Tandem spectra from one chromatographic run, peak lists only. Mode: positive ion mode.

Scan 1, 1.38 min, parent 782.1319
#m/z 相対強度
144.0818 1000
145.0843 112
161.1114 73
622.0274 231
623.0518 48

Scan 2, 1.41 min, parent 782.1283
#m/z 相対強度
144.0815 1000
145.0830 88
161.1079 215
622.0304 155
623.0154 37

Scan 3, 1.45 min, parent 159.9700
#m/z 相対強度
88.9817 53
115.0546 198
116.9794 43
117.0637 246
118.0712 73
122.9462 60
126.0459 41
128.0502 45
142.0639 55
143.0738 458
144.0442 379
144.0815 1000
145.0636 48
145.0851 83

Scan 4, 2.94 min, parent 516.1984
#m/z 相対強度
110.0724 54
148.0770 104
166.0490 51
245.1140 50
270.1112 46
287.1414 60
295.1128 66
313.0807 47
313.1188 1000
314.1245 259
315.1278 64
339.0979 134
340.1012 76
514.2801 114

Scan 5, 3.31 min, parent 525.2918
#m/z 相対強度
110.0720 60
147.1154 69
201.1250 55
283.1253 139
291.1300 74
297.0684 59
301.1377 67
310.1334 64
319.1512 56
327.1317 111
329.1334 56
357.0809 72
420.1233 61
525.2892 1000

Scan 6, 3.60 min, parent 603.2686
#m/z 相対強度
227.0598 204
245.0703 353
246.0734 39
263.0809 528
264.0841 56
281.0923 37
415.1646 1000
416.1682 193
417.1693 45
433.1756 50

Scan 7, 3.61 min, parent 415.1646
#m/z 相対強度
153.0227 35
171.0331 37
189.0444 52
209.0494 213
227.0602 549
228.0615 55
245.0696 1000
246.0740 88
263.0807 738
264.0834 70
281.0919 73
415.1689 42

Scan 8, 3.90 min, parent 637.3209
#m/z 相対強度
287.1394 260
288.1446 110
303.1359 534
305.1493 450
321.1453 1000
322.1485 145
325.1656 122
333.0628 277
343.1649 376
344.1731 916
345.1794 214
469.2583 189
512.2394 123
637.3233 343

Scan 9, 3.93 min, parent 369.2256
#m/z 相対強度
103.0548 41
137.0633 41
145.1055 60
183.0638 41
255.1727 95
265.1125 40
285.0681 41
295.2028 47
302.1642 39
304.1364 35
334.2043 46
367.2094 527
367.2614 46
369.2250 1000

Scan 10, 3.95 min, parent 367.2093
#m/z 相対強度
120.0811 56
147.1160 52
149.0582 46
249.0590 48
259.0410 45
259.0847 57
279.0674 39
293.1388 45
295.2002 65
319.0587 49
348.2207 39
349.1931 46
365.1920 101
367.2095 1000

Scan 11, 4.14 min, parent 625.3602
#m/z 相対強度
393.9726 39
468.2512 57
475.9919 43
477.9899 60
540.0063 118
558.0154 51
593.3342 40
622.0291 1000
623.0320 265

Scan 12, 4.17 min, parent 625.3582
#m/z 相対強度
393.9694 44
455.9863 32
468.2501 45
477.9910 59
540.0070 126
558.0178 37
593.3334 30
622.0289 1000
623.0316 255

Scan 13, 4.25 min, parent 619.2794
#m/z 相対強度
125.9918 70
291.9387 70
305.1496 143
331.9550 112
351.9621 85
353.9588 53
393.9708 175
413.9767 124
415.9718 111
455.9888 152
475.9964 215
477.9906 358
540.0059 1000
558.0156 308

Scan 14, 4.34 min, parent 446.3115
#m/z 相対強度
119.0840 83
123.0838 95
135.0775 125
136.0618 1000
137.0482 165
142.0876 272
147.1221 68
160.0979 556
175.0749 117
178.1229 74
260.1850 128
290.1037 99
402.2768 103
430.2614 72

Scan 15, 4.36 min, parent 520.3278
#m/z 相対強度
123.0815 53
131.0860 46
147.0485 47
157.1015 50
162.1273 73
171.1140 50
251.1271 45
293.1366 50
295.1573 49
477.1232 88
517.2994 57
518.2728 77
518.3267 64
520.3283 1000

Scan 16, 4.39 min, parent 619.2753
#m/z 相対強度
289.1581 45
289.9467 44
331.9556 107
351.9591 82
393.9725 171
413.9780 112
415.9744 120
455.9865 162
457.9882 51
475.9952 180
477.9921 322
540.0062 1000
541.0076 122
558.0197 330

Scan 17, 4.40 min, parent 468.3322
#m/z 相対強度
84.0812 48
133.0633 57
158.1178 1000
159.1200 227
217.0780 55
223.0919 63
237.0777 85
237.1100 49
255.0901 328
273.1007 463
281.1353 82
291.1116 560
309.1179 63
468.3300 89

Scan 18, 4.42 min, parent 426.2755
#m/z 相対強度
121.1028 60
122.0993 57
126.0906 149
137.0580 56
144.1024 147
177.1295 56
272.1481 62
300.1830 98
301.1920 1000
302.1938 243
303.1699 66
312.2176 71
408.2814 55
426.2742 381

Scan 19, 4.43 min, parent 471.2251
#m/z 相対強度
158.1181 1000
159.1212 155
165.0573 74
173.1320 90
189.0884 75
209.0768 72
255.1223 86
267.1229 97
273.1060 88
291.1114 188
309.1240 81
326.1347 71
425.3006 80
452.3043 71

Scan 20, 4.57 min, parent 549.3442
#m/z 相対強度
285.1574 30
299.1763 528
300.1834 1000
301.1863 201
424.2597 128
425.2683 218
426.2708 86
549.3430 320

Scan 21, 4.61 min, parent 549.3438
#m/z 相対強度
285.1591 31
299.1761 455
300.1837 1000
301.1894 205
302.1948 33
424.2612 129
425.2669 198
426.2740 89
547.2767 34
547.3438 51
549.3430 335

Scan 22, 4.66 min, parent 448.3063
#m/z 相対強度
121.1021 17
136.0646 29
137.0461 51
138.0441 20
145.1033 22
149.0999 15
152.0560 35
199.1479 20
231.1022 19
386.2649 16
445.2850 16
446.2569 23
446.2812 31
448.3070 1000

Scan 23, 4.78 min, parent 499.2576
#m/z 相対強度
173.1304 86
181.0844 91
193.0852 72
237.1099 149
251.0953 114
267.1241 73
269.1064 294
287.1169 593
288.1172 72
305.1279 1000
306.1342 139
323.1365 170
497.2758 72
499.2585 226

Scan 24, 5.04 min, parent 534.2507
#m/z 相対強度
130.0657 1000
131.0710 227
156.0790 156
157.0823 111
159.0901 99
174.0927 451
185.0723 692
187.0889 113
191.1172 361
197.0758 97
255.1206 108
271.1237 117
531.3623 143
532.3715 86

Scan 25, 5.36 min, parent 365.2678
#m/z 相対強度
83.0870 48
122.0703 52
159.1166 47
193.0855 100
209.0768 67
237.1110 112
251.1271 59
289.1422 65
363.1719 56
363.2975 49
363.6949 51
365.2683 1000

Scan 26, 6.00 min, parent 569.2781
#m/z 相対強度
121.0642 51
123.0406 172
158.0808 61
181.0856 73
195.0998 94
237.1074 52
299.2606 104
323.1466 71
325.1340 56
463.3188 188
541.2750 68
567.2786 79
567.3248 156
569.2790 1000

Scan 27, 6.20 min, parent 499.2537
#m/z 相対強度
121.0627 535
123.0447 919
163.0791 435
179.0658 377
181.0819 527
209.0801 396
223.0937 596
237.1097 1000
238.1151 381
239.0920 454
267.1293 377
369.1889 412
497.3214 562
497.3716 619

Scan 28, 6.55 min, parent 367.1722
#m/z 相対強度
121.0618 66
147.1193 62
151.0773 32
157.0165 39
163.1114 38
165.0925 66
179.1045 41
193.0853 31
209.0815 42
237.1097 57
347.2592 161
348.2590 61
365.1861 36
365.2684 1000

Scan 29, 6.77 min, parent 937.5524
#m/z 相対強度
339.1891 37
377.2287 33
489.2520 34
545.2639 37
937.5536 1000

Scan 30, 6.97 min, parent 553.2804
#m/z 相対強度
123.0434 52
181.0871 47
209.0768 47
237.1103 50
465.2432 53
509.2538 113
510.2539 34
522.2272 334
523.2307 116
523.2728 121
525.2821 82
551.2657 1000
551.3601 138
553.2818 952

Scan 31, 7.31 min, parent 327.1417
#m/z 相対強度
77.0067 150
137.0580 233
183.0623 153
184.2091 160
186.2228 1000
221.1164 137
237.1099 152
267.1186 211

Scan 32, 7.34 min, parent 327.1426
#m/z 相対強度
123.0827 131
125.0213 60
137.0968 80
151.0755 58
183.0646 83
184.2068 72
186.2224 1000
187.2244 128
193.0786 97
209.0781 88
237.1088 63
255.1263 83

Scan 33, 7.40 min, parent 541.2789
#m/z 相対強度
179.0688 71
195.0990 96
197.0804 59
221.1138 76
237.1095 187
311.1428 62
340.3137 72
351.1828 64
439.2072 59
465.2143 62
497.3012 76
538.2573 207
539.2542 82
541.2799 1000

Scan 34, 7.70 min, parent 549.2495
#m/z 相対強度
123.0429 66
223.0928 76
421.2430 83
422.2386 62
423.2584 64
478.2399 198
493.2621 113
495.2702 112
521.2543 318
522.2552 76
523.2707 608
524.2748 187
533.2607 67
549.2512 1000

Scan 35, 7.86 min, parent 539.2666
#m/z 相対強度
123.0420 33
163.0772 37
181.0835 59
182.0892 34
223.0970 45
237.1110 51
293.1366 33
295.1501 115
409.2158 33
480.2551 37
495.2729 38
537.2408 39
537.2980 54
539.2656 1000

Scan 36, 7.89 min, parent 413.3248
#m/z 相対強度
97.0674 43
121.0632 50
193.0918 44
209.0786 183
223.0952 108
237.1071 93
283.1183 70
307.1495 46
325.1615 43
352.1830 52
413.3252 1000

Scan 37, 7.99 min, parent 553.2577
#m/z 相対強度
123.0414 105
137.0569 52
193.0838 56
197.0806 72
209.0784 51
237.1094 104
279.1219 58
309.1624 55
311.1500 53
550.6287 59
551.2645 288
551.3593 71
551.6288 55
553.2568 1000

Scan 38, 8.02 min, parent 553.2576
#m/z 相対強度
123.0829 54
137.0586 63
181.0863 63
193.0842 52
223.0907 56
237.1108 82
249.1094 56
293.1359 130
295.1488 118
323.1435 107
351.1725 55
550.6295 96
551.2646 257
553.2560 1000

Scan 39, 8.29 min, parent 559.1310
#m/z 相対強度
123.0426 92
137.0601 59
139.0741 65
181.0853 89
195.0958 89
237.1151 111
238.1151 58
279.1592 53
295.1546 56
297.1306 64
301.2219 52
313.1553 52
557.2544 109
559.1314 1000

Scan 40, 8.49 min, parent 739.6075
#m/z 相対強度
123.0425 142
179.0666 55
197.0819 118
211.0957 72
221.1145 60
237.1081 60
255.1255 63
265.1022 51
295.1505 49
307.1476 67
309.1661 60
335.1875 52
381.2970 1000
382.3011 157

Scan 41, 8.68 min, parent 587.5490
#m/z 相対強度
123.0437 128
137.0577 122
163.0716 71
181.0833 102
183.0630 76
193.0860 70
197.0786 89
209.0779 78
237.1113 94
251.1262 75
271.1157 83
279.1171 68
585.4147 81
587.5475 1000

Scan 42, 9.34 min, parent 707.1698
#m/z 相対強度
123.0436 52
177.0896 29
193.0842 27
195.0999 28
197.0804 26
237.1132 33
253.1066 36
255.1219 33
355.0631 30
359.0263 26
367.1766 30
397.1801 27
705.3885 30
707.1689 1000

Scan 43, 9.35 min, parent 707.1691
#m/z 相対強度
123.0427 63
137.0597 65
184.8876 26
195.1003 51
197.0800 42
211.0935 28
237.1114 55
251.1251 30
255.1244 47
295.1528 44
356.0675 34
369.1885 38
705.3771 30
707.1685 1000

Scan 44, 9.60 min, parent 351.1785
#m/z 相対強度
123.0428 193
179.0686 238
181.0833 244
193.0811 130
209.0784 130
223.0929 167
235.0939 633
237.1093 256
293.1358 1000
294.1406 180
295.1528 159
349.1620 195
349.1943 173
351.1759 515

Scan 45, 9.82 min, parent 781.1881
#m/z 相対強度
123.0421 209
137.0578 109
179.0680 68
181.0861 79
193.0829 62
197.0782 69
209.0815 94
237.1101 86
295.1502 95
311.1459 77
329.1595 80
367.1765 59
369.1876 90
781.1854 1000

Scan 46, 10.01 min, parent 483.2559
#m/z 相対強度
123.0424 811
137.0583 468
179.0680 368
181.0840 491
195.0993 484
209.0782 290
223.0975 281
235.1318 458
237.1092 1000
251.1264 228
293.1701 220
295.1531 456
481.2400 324
483.2551 448

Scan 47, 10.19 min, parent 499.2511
#m/z 相対強度
123.0429 875
137.0585 390
179.0686 396
181.0828 488
193.0840 277
195.0996 603
197.0788 365
223.0957 314
235.1296 374
237.1097 1000
251.1259 388
295.1516 332
309.1672 270
497.2706 262

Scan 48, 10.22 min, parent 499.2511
#m/z 相対強度
123.0418 767
137.0580 302
179.0694 397
181.0845 708
195.0988 509
209.0808 257
223.0938 259
235.1324 285
237.1108 1000
255.1215 260
295.1505 391
309.1657 357
497.2669 262
499.2543 272

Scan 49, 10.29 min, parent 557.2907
#m/z 相対強度
123.0416 938
137.0574 476
179.0691 306
179.1039 335
181.0842 724
193.0848 366
195.0986 475
197.0785 357
209.0795 434
237.1106 1000
251.1264 294
295.1543 578
311.1462 350
557.2881 412

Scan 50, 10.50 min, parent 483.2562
#m/z 相対強度
123.0425 504
137.0566 255
179.0677 321
181.0843 426
193.0833 285
195.1005 336
209.0794 226
223.0932 285
235.1325 281
237.1100 1000
251.1240 321
295.1512 635
481.2685 244
483.2573 211

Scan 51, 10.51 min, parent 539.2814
#m/z 相対強度
123.0429 776
181.0832 566
193.0838 391
195.0997 812
209.0789 459
235.1306 349
237.1094 1000
251.1259 392
282.2784 614
293.1409 353
295.1558 619
351.1766 379
537.2674 362
539.2851 338

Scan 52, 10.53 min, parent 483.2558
#m/z 相対強度
123.0421 562
137.0565 289
179.0687 369
181.0837 519
193.0846 368
195.0997 575
223.0940 333
235.1310 389
237.1097 1000
295.1507 556
351.1780 323
353.1943 320
481.2508 266
483.2604 313

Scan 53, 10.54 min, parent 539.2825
#m/z 相対強度
123.0424 589
137.0570 415
179.0694 330
181.0842 533
193.0850 363
195.0985 344
223.0938 464
235.1321 362
237.1109 1000
251.1263 299
282.2805 320
295.1512 536
311.1494 337
537.2632 319

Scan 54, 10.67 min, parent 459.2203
#m/z 相対強度
121.0630 319
123.0427 1000
137.0571 282
165.0524 227
181.0849 434
183.0608 279
193.0821 338
195.0998 265
197.0799 480
209.0796 266
237.1080 473
255.1206 359
269.1366 358
457.2435 272

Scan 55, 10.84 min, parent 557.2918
#m/z 相対強度
123.0427 1000
137.0569 623
179.0687 579
181.0841 586
193.0829 441
195.1010 864
197.0791 716
209.0796 545
226.9525 582
237.1099 817
251.1283 554
295.1534 777
311.1476 894
557.2966 419

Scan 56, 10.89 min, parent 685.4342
#m/z 相対強度
123.0427 39
137.0586 25
181.0844 36
226.9535 26
237.1105 52
255.1190 32
295.1505 27
311.1445 35
329.1567 29
369.1862 37
381.1902 26
385.1833 31
683.3571 25
685.4345 1000

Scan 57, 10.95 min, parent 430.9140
#m/z 相対強度
90.9778 435
123.0426 287
137.0571 104
158.9645 1000
181.0859 165
195.0994 84
209.0786 145
223.0932 151
226.9500 264
237.1122 123
239.1274 94
295.1142 147
428.3061 120
429.3148 124

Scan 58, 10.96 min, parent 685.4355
#m/z 相対強度
123.0431 12
137.0581 12
181.0833 10
195.1003 13
209.0790 14
237.1106 15
255.1212 9
295.1512 11
311.1456 15
323.1473 15
325.1648 10
329.1562 11
369.1888 12
685.4362 1000

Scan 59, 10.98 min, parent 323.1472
#m/z 相対強度
123.0430 269
177.0890 138
179.0693 234
191.0682 202
193.0841 265
209.0784 342
235.1301 350
237.1081 163
263.1596 124
265.1048 551
267.1217 228
321.1349 264
321.1677 286
323.1469 1000

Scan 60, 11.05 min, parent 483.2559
#m/z 相対強度
123.0422 820
137.0584 365
179.0686 457
179.1052 347
181.0840 589
195.0997 647
197.0795 352
223.0939 440
235.1314 372
237.1107 1000
251.1265 432
295.1523 596
481.2751 400
483.2578 479

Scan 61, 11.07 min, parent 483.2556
#m/z 相対強度
123.0421 562
179.0682 337
181.0843 481
193.0843 312
195.0996 457
197.0782 213
209.0779 312
223.0945 243
235.1327 227
237.1096 1000
295.1520 476
351.1786 247
353.1916 281
481.2706 232

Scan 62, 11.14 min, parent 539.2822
#m/z 相対強度
123.0418 645
137.0589 252
181.0826 600
193.0839 307
195.0995 519
209.0785 257
223.0932 419
235.1293 396
237.1104 854
251.1240 266
282.2803 1000
295.1512 400
351.1753 306
539.2820 319

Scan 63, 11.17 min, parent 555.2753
#m/z 相対強度
123.0416 751
137.0587 364
179.0672 327
179.1047 314
181.0835 736
193.0845 643
195.0997 502
197.0778 380
209.0798 459
235.1322 530
237.1119 1000
253.1062 384
293.1380 304
295.1503 727

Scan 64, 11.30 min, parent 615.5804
#m/z 相対強度
123.0426 130
137.0597 54
181.0850 85
193.0844 43
195.1009 65
197.0789 74
209.0802 59
237.1097 127
255.1201 54
295.1512 91
311.1474 108
329.1583 84
369.1900 64
615.5797 1000

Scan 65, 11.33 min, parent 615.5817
#m/z 相対強度
123.0421 131
137.0586 61
181.0837 112
193.0841 61
195.0992 65
197.0783 50
237.1107 103
255.1193 51
295.1534 108
311.1493 80
329.1586 98
369.1909 57
613.3260 52
615.5800 1000

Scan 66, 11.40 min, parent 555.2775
#m/z 相対強度
123.0423 1000
137.0590 415
181.0844 812
193.0827 486
195.0986 835
197.0779 336
223.0947 417
226.9527 516
235.1307 460
237.1117 790
251.1250 463
295.1528 715
311.1456 453
553.2968 391

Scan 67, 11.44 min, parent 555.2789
#m/z 相対強度
123.0409 887
137.0580 764
181.0832 838
193.0838 666
195.1003 962
197.0790 669
209.0807 446
235.1325 426
237.1107 1000
251.1268 625
255.1204 421
295.1537 845
351.1819 427
553.2931 480

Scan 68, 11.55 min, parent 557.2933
#m/z 相対強度
123.0428 1000
137.0595 314
181.0846 514
195.0988 442
197.0775 449
221.1156 327
226.9522 308
235.1302 342
237.1107 837
251.1277 293
255.1231 394
295.1532 559
311.1487 385
557.2908 327

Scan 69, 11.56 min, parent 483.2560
#m/z 相対強度
123.0427 1000
137.0589 342
177.0887 288
179.0683 277
181.0855 702
193.0836 270
195.0998 473
209.0785 319
223.0927 349
235.1318 362
237.1105 966
293.1352 292
295.1515 654
483.2561 271

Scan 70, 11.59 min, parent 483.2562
#m/z 相対強度
123.0417 501
137.0574 291
179.0674 266
181.0835 491
193.0839 277
195.0994 357
209.0789 286
223.0968 262
235.1309 310
237.1109 1000
251.1275 246
295.1517 665
481.2703 246
483.2540 295

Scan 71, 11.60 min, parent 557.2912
#m/z 相対強度
123.0419 932
181.0834 1000
193.0854 408
195.1004 728
209.0775 431
223.0964 465
237.1101 855
251.1244 522
255.1224 434
295.1505 473
309.1679 377
311.1464 721
555.2842 384
557.2915 502

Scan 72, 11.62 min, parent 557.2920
#m/z 相対強度
123.0426 936
137.0588 598
181.0849 583
195.1001 524
197.0802 573
226.9524 362
237.1109 1000
239.1270 337
251.1259 326
295.1519 472
309.1643 310
311.1472 455
555.2830 372
557.2923 490

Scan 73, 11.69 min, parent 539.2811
#m/z 相対強度
123.0426 721
179.0690 392
181.0834 461
195.0985 341
197.0787 341
235.1307 405
237.1102 1000
251.1257 487
255.1183 326
282.2801 353
293.1328 328
295.1511 647
537.2618 335
539.2839 444

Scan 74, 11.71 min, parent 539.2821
#m/z 相対強度
123.0433 722
181.0838 426
193.0840 336
195.0993 811
235.1303 382
237.1103 1000
251.1286 449
279.1215 308
282.2788 442
293.1347 356
295.1522 809
351.1762 330
537.3107 344
539.2841 535

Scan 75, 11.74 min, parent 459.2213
#m/z 相対強度
123.0433 1000
137.0578 549
179.0693 248
181.0840 452
183.0629 356
195.0997 213
197.0800 431
223.0931 198
237.1129 339
255.1190 483
267.1194 202
269.1376 316
295.1506 208
329.1589 209

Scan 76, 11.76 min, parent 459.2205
#m/z 相対強度
121.0637 220
123.0424 1000
137.0581 589
179.0692 202
181.0829 202
183.0623 283
195.1013 210
197.0786 502
237.1098 341
251.1266 233
255.1223 322
269.1350 313
295.1498 204
329.1572 269

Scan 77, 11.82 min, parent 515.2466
#m/z 相対強度
123.0426 1000
137.0583 459
181.0847 494
193.0844 321
195.1000 396
197.0799 459
209.0786 288
237.1100 588
251.1255 206
255.1219 190
267.1202 270
295.1530 266
513.2701 208
515.2482 245

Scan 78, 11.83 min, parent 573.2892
#m/z 相対強度
123.0428 1000
137.0586 531
179.0680 289
181.0855 505
193.0829 332
195.1009 565
197.0793 356
209.0798 280
211.0930 320
237.1112 743
255.1213 437
295.1505 303
329.1575 337
573.2969 329

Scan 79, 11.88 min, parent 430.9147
#m/z 相対強度
90.9778 623
123.0432 329
158.9643 1000
179.0694 105
181.0854 100
197.0772 109
209.0800 222
226.9519 315
237.1133 103
255.1169 89
295.1160 149
428.2308 125
429.2519 114
429.3127 134

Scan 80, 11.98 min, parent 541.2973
#m/z 相対強度
123.0422 774
137.0584 421
179.0681 420
181.0834 1000
195.0998 450
223.0966 379
235.1291 361
237.1090 840
251.1270 339
253.1404 346
295.1523 766
353.1926 431
539.2853 428
541.3028 433

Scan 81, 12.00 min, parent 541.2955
#m/z 相対強度
123.0429 1000
137.0577 466
181.0843 767
193.0852 306
195.1007 776
197.0789 454
209.0779 376
223.0950 443
235.1314 324
237.1094 670
253.1425 353
295.1529 748
539.2830 562
541.2949 408

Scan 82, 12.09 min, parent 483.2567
#m/z 相対強度
123.0423 987
137.0583 250
163.0734 262
179.0692 708
181.0845 660
193.0842 255
195.1005 513
209.0806 363
235.1280 261
237.1097 1000
295.1518 907
353.1950 257
481.2678 465
483.2586 384

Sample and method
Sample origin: Rhinoceros unicornis
Mass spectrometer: maXis
Study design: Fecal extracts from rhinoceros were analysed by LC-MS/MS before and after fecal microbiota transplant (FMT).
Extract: methanol
Material: feces
Method: maXis C18 UHPLC positive
Title: SD Zoo - Rhino FMT - Maxis
